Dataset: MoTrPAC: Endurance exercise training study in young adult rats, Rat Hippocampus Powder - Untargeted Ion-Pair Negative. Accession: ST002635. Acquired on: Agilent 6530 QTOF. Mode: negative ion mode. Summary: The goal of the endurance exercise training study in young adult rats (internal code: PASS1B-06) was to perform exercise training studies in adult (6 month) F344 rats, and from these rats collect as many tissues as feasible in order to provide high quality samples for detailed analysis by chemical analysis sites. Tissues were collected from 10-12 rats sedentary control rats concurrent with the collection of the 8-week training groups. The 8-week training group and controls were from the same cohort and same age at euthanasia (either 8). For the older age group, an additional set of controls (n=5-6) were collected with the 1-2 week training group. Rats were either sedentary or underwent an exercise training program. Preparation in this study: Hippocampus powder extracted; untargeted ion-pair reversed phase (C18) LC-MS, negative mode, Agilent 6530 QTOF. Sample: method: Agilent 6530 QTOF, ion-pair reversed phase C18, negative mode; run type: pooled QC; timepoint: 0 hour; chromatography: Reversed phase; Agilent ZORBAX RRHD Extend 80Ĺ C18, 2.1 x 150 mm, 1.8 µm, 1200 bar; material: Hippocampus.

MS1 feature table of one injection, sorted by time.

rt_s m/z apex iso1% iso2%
546 247.057 2.5e3 - -
546 1007.239 1.6e3 54 38
546 928.208 1.1e3 - -
546 482.102 1.1e3 - -
546 881.190 1.1e3 - -
546 917.199 9.8e2 - -
546 931.208 9.4e2 - -
547 996.177 1.3e3 46 -
547 762.068 1.1e3 - -
547 1188.256 1.1e3 - -
547 983.186 9.7e2 - -
548 117.020 3.6e3 - -
548 975.204 1.1e3 - -
549 485.102 2.3e3 40 -
549 733.051 1.6e3 - -
550 279.010 1.7e3 - -
551 1148.219 1.8e3 55 41
551 397.036 1.7e3 - -
551 1170.215 1.2e3 - -
552 866.140 4.3e3 30 -
552 882.107 1.5e3 - -
552 860.130 1.4e3 - -
552 564.065 1.4e3 - -
553 1077.175 4.0e3 45 -
553 629.134 2.0e3 - -
553 289.995 1.4e3 - -
553 1071.167 1.3e3 - -
554 1054.172 4.0e3 - -
554 645.333 3.8e3 36 -
554 304.061 2.7e3 - -
554 768.128 2.1e3 - -
554 501.030 2.0e3 - -
554 1099.156 1.8e3 - -
554 769.087 1.8e3 - -
554 761.040 1.4e3 - -
554 78.960 1.4e3 - -
554 979.158 1.1e3 - -
554 881.087 1.0e3 - -
555 236.023 4.2e3 - -
555 887.100 4.1e3 - -
555 676.063 3.5e3 - -
555 1098.136 2.9e3 - -
555 909.082 2.0e3 - -
555 443.047 2.0e3 - -
555 648.310 1.8e3 - -
555 888.120 1.5e3 64 61
555 1093.145 1.5e3 - -
555 528.024 1.3e3 - -
555 1142.102 1.1e3 - -
555 1121.136 1.1e3 - -
555 910.096 1.0e3 - -
555 718.144 1.0e3 - -
556 1035.212 4.6e3 34 11
556 655.099 1.9e3 - -
556 1101.157 1.7e3 - -
556 210.029 1.6e3 - -
556 790.108 1.5e3 - -
556 903.068 1.0e3 - -
557 1079.175 4.2e3 39 -
557 868.139 3.9e3 39 -
557 557.093 2.6e3 - -
557 931.135 1.9e3 - -
557 953.116 1.6e3 - -
557 960.201 1.3e3 - -
557 884.108 1.2e3 - -
558 859.070 4.3e3 - -
558 61.989 4.1e3 - -
558 1026.140 2.2e3 - -
558 322.045 2.1e3 - -
558 720.098 2.1e3 - -
558 1049.123 1.9e3 39 -
558 717.125 1.9e3 - -
558 608.314 9.8e2 - -
559 820.046 4.0e3 - -
559 672.007 3.7e3 - -
559 689.048 3.3e3 - -
559 1009.099 1.8e3 - -
559 1031.081 1.3e3 - -
560 1179.195 4.3e3 51 29
560 133.014 3.3e3 - -
560 669.033 1.7e3 - -
560 650.026 1.4e3 - -
560 951.127 1.3e3 - -
560 603.004 1.2e3 - -
560 934.093 1.2e3 - -
560 691.053 1.2e3 - -
561 1175.065 4.1e3 59 22
561 1177.198 2.5e3 48 -
561 1197.051 1.8e3 - -
561 912.111 1.8e3 - -
561 1169.055 1.3e3 - -
562 664.972 1.9e3 - -
562 1054.016 1.8e3 - -
562 861.073 1.0e3 - -
563 787.111 4.0e3 - -
563 981.085 3.0e3 - -
563 810.170 1.3e3 - -
563 1010.077 1.0e3 - -
564 819.073 3.7e3 - -
564 778.046 2.2e3 - -
564 1038.084 1.8e3 - -
564 841.060 1.7e3 - -
565 643.117 2.6e3 41 -
565 823.080 1.7e3 - -
565 800.032 1.7e3 - -
565 644.029 1.0e3 - -
566 994.117 2.4e3 49 -
566 975.096 1.4e3 - -
566 755.109 9.9e2 - -
566 837.041 9.4e2 - -
567 1016.097 1.9e3 53 19
567 88.041 1.4e3 - -
567 890.135 1.2e3 - -
567 954.136 1.2e3 - -
567 982.087 1.1e3 - -
567 284.089 9.5e2 - -
568 302.100 3.8e3 - -
568 742.116 2.3e3 26 -
568 931.161 1.8e3 - -
568 732.066 1.2e3 - -
568 847.069 1.0e3 - -
569 387.044 2.8e3 - -
569 782.143 2.6e3 - -
569 499.129 2.4e3 29 -
569 563.088 1.7e3 - -
569 477.148 1.0e3 - -
570 1095.044 3.8e3 29 11
570 521.105 3.0e3 38 -
570 580.057 2.9e3 - -
570 976.115 1.1e3 55 87
570 975.112 1.0e3 - -
570 645.095 9.6e2 - -
571 546.106 1.7e3 35 -
571 718.139 1.4e3 - -
572 415.035 3.7e3 20 -
572 1004.116 3.4e3 47 -
572 686.124 3.2e3 40 -
572 130.052 2.5e3 - -
572 543.087 1.9e3 26 -
572 759.113 1.6e3 28 -
572 1044.095 1.6e3 41 -
572 505.061 1.4e3 - -
572 688.059 1.4e3 - -
572 907.072 1.2e3 - -
572 435.119 9.8e2 - -
572 1024.116 9.7e2 - -
573 1000.110 3.7e3 - -
573 1028.106 3.3e3 34 16
573 612.065 2.2e3 28 -
573 710.043 1.4e3 - -
573 740.116 1.4e3 60 -
573 1020.090 1.2e3 - -
573 708.105 1.1e3 - -
573 998.099 1.1e3 - -
574 649.366 2.2e3 38 -
574 1177.159 1.5e3 - -
574 831.074 1.0e3 - -
575 653.077 2.8e3 - -
575 456.049 2.8e3 39 -
575 675.061 1.7e3 - -
575 610.059 1.2e3 - -
576 996.090 1.7e3 - -
576 1193.115 1.7e3 - -
576 478.030 1.5e3 - -
577 1147.146 2.4e3 50 -
577 974.106 2.2e3 - -
577 1169.128 1.6e3 - -
577 1191.118 1.4e3 - -
577 771.063 1.1e3 45 -
577 397.086 1.1e3 - -
577 862.052 1.1e3 - -
578 733.387 4.6e3 47 -
578 1183.080 3.0e3 47 -
578 497.102 2.4e3 - -
578 665.023 2.3e3 - -
578 662.047 1.8e3 - -
578 832.033 1.5e3 29 -
578 392.114 1.4e3 - -
578 1029.059 1.2e3 - -
578 1192.197 1.2e3 - -
578 228.997 9.7e2 - -
579 834.087 3.5e3 30 -
579 382.100 3.3e3 - -
579 1084.089 3.2e3 33 -
579 856.071 2.5e3 41 -
579 963.155 1.5e3 - -
579 1177.074 1.4e3 - -
579 275.018 1.3e3 - -
579 905.128 1.3e3 - -
579 1106.074 1.3e3 81 -
579 792.125 1.2e3 - -
579 1155.089 1.2e3 - -
579 984.999 1.1e3 - -
579 900.036 1.0e3 - -
579 927.109 1.0e3 - -
579 1170.209 1.0e3 - -
579 547.003 9.7e2 - -
580 810.049 3.8e3 34 17
580 207.015 3.6e3 - -
580 736.361 2.7e3 32 -
580 878.053 2.2e3 - -
580 682.127 1.8e3 42 -
580 906.124 1.2e3 - -
580 1191.097 1.0e3 - -
581 1045.052 3.8e3 38 22
581 687.050 3.4e3 30 20
581 135.030 2.5e3 - -
581 1108.092 1.9e3 - -
581 968.043 1.5e3 - -
581 694.003 1.5e3 - -
581 138.971 1.2e3 - -
581 939.103 1.1e3 - -
581 740.023 9.8e2 - -
581 1054.166 9.5e2 - -
582 907.023 4.6e3 28 -
582 962.068 4.4e3 32 16
582 929.008 2.2e3 33 -
582 463.999 2.0e3 - -
582 672.021 1.5e3 - -
582 1006.028 1.5e3 44 -
582 1130.076 1.3e3 55 -
582 1067.034 1.3e3 51 -
582 801.077 1.2e3 - -
582 719.041 1.0e3 - -
582 115.004 9.4e2 - -
582 1152.051 9.3e2 - -
583 846.021 4.5e3 37 -
583 868.002 4.2e3 - -
583 402.995 4.1e3 19 -
583 504.078 3.3e3 23 -
583 146.966 3.3e3 - -
583 678.097 2.7e3 - -
583 889.983 1.7e3 - -
583 716.108 1.2e3 - -
584 807.000 1.6e3 - -
584 828.980 1.4e3 - -
584 424.979 1.2e3 - -
584 717.107 9.7e2 - -
585 693.392 4.0e3 - -
585 696.366 2.2e3 28 -
585 561.967 1.3e3 - -
585 195.992 1.2e3 - -
585 137.037 1.2e3 - -
585 930.477 1.1e3 - -
585 827.046 1.0e3 - -
586 764.053 3.1e3 33 -
586 1185.093 2.2e3 53 -
586 522.943 1.7e3 - -
586 1146.067 1.6e3 - -
586 678.015 1.4e3 - -
586 775.980 1.1e3 - -
586 656.030 1.1e3 - -
586 500.963 9.4e2 - -
587 507.140 2.7e3 30 -
587 695.130 1.9e3 - -
587 539.985 1.8e3 - -
587 59.015 1.5e3 - -
587 659.934 1.1e3 - -
588 605.109 3.2e3 - -
588 1079.936 2.2e3 - -
588 1057.953 2.2e3 - -
588 1177.900 1.3e3 - -
588 369.277 1.1e3 - -
588 670.047 9.9e2 - -
588 306.076 9.9e2 - -
589 777.412 3.3e3 51 -
589 1001.983 2.9e3 - -
589 709.112 1.9e3 - -
589 883.037 1.8e3 - -
589 1009.991 1.4e3 - -
589 1017.964 1.2e3 - -
590 806.049 2.6e3 - -
590 780.387 2.6e3 56 17
590 1180.032 2.1e3 51 -
590 1107.140 1.9e3 77 -
591 696.144 3.1e3 - -
591 1102.079 2.4e3 - -
591 1105.049 1.0e3 - -
592 436.957 3.6e3 - -
592 820.918 2.4e3 - -
592 1048.078 2.4e3 41 -
592 1169.095 1.9e3 - -
592 1138.930 1.9e3 - -
592 782.014 1.9e3 45 -
592 1160.914 1.8e3 - -
592 1010.134 1.5e3 - -
592 742.992 1.5e3 - -
592 1147.047 1.2e3 74 -
592 1042.053 1.2e3 - -
593 885.968 4.4e3 30 -
593 1062.944 4.4e3 16 -
593 1018.980 4.4e3 27 -
593 722.948 3.0e3 - -
593 863.985 2.2e3 - -
593 1046.985 1.9e3 - -
593 803.975 1.7e3 - -
593 641.206 1.7e3 - -
593 706.987 1.6e3 - -
593 545.973 1.2e3 - -
593 1056.930 1.1e3 - -
593 1084.930 1.0e3 - -
593 662.102 9.7e2 - -
594 1169.017 1.2e3 - -
595 685.005 3.6e3 - -
595 720.012 2.9e3 - -
595 1134.015 2.2e3 - -
595 912.075 2.2e3 44 -
595 807.046 2.2e3 29 -
595 345.009 2.1e3 - -
595 740.392 1.8e3 49 -
595 737.417 1.8e3 47 -
595 905.963 1.7e3 34 107
595 1112.032 1.7e3 - -
595 973.001 1.4e3 - -
596 999.109 3.9e3 41 -
596 868.071 2.4e3 - -
596 1136.023 2.3e3 42 -
596 1070.973 2.0e3 - -
596 1171.962 1.9e3 - -
596 441.042 1.5e3 - -
596 773.080 1.5e3 - -
596 826.038 1.3e3 - -
596 794.021 1.2e3 - -
596 739.005 9.7e2 - -
596 999.233 9.7e2 - -
596 951.020 9.5e2 - -
597 1158.007 2.4e3 - -
597 681.073 1.7e3 - -
597 831.965 1.5e3 - -
597 1108.105 1.1e3 - -
597 716.938 1.0e3 - -
597 1054.977 9.4e2 - -
598 1088.003 4.5e3 28 -
598 1109.986 3.8e3 - -
598 1175.038 2.9e3 40 -
598 1120.031 2.7e3 - -
598 824.414 2.5e3 38 -
598 1142.012 2.1e3 47 -
598 1022.954 2.1e3 - -
598 730.978 1.7e3 - -
598 869.048 1.4e3 - -
598 1179.985 1.1e3 - -
598 360.970 1.0e3 - -
599 821.438 2.3e3 57 -
599 818.010 2.1e3 38 -
599 697.180 1.9e3 - -
599 682.956 1.6e3 - -
599 670.961 1.6e3 - -
599 714.984 1.3e3 - -
599 690.988 1.3e3 - -
599 980.932 1.2e3 - -
599 891.011 1.1e3 - -
599 1163.995 1.1e3 - -
599 986.105 9.7e2 - -
600 1197.019 2.5e3 38 -
600 530.006 2.0e3 - -
600 802.016 1.8e3 - -
600 1131.971 1.6e3 - -
600 552.998 1.3e3 - -
600 1023.985 1.2e3 - -
600 1002.009 1.1e3 - -
600 978.931 9.5e2 - -
601 405.029 2.7e3 - -
601 674.083 1.5e3 31 -
601 1111.017 1.4e3 - -
601 518.085 1.4e3 - -
601 485.101 1.2e3 - -
601 673.968 1.1e3 - -
601 683.992 1.1e3 - -
601 683.213 1.0e3 54 -
601 353.006 1.0e3 - -
602 662.011 3.1e3 - -
602 532.981 1.7e3 - -
602 656.002 1.0e3 - -
603 918.997 1.4e3 - -
604 662.157 3.6e3 35 -
604 1018.529 3.1e3 52 -
605 781.444 2.6e3 53 14
605 1015.552 2.1e3 57 -
606 611.145 3.6e3 - -
606 784.419 2.7e3 52 -
606 803.838 1.1e3 - -
606 493.106 1.1e3 - -
607 865.464 3.7e3 35 20
607 974.504 1.2e3 52 -
608 916.211 1.4e3 39 -
609 1059.580 3.3e3 67 29
611 338.989 2.6e3 - -
611 527.971 1.3e3 - -
611 360.971 1.2e3 - -
612 404.132 3.0e3 - -
612 825.470 2.0e3 32 -
612 1062.945 1.6e3 - -
612 426.112 1.4e3 - -
613 828.445 2.6e3 45 -
613 722.948 2.6e3 - -
613 744.125 1.5e3 - -
613 766.107 1.4e3 - -
613 1040.964 1.4e3 - -
613 1018.983 9.3e2 - -
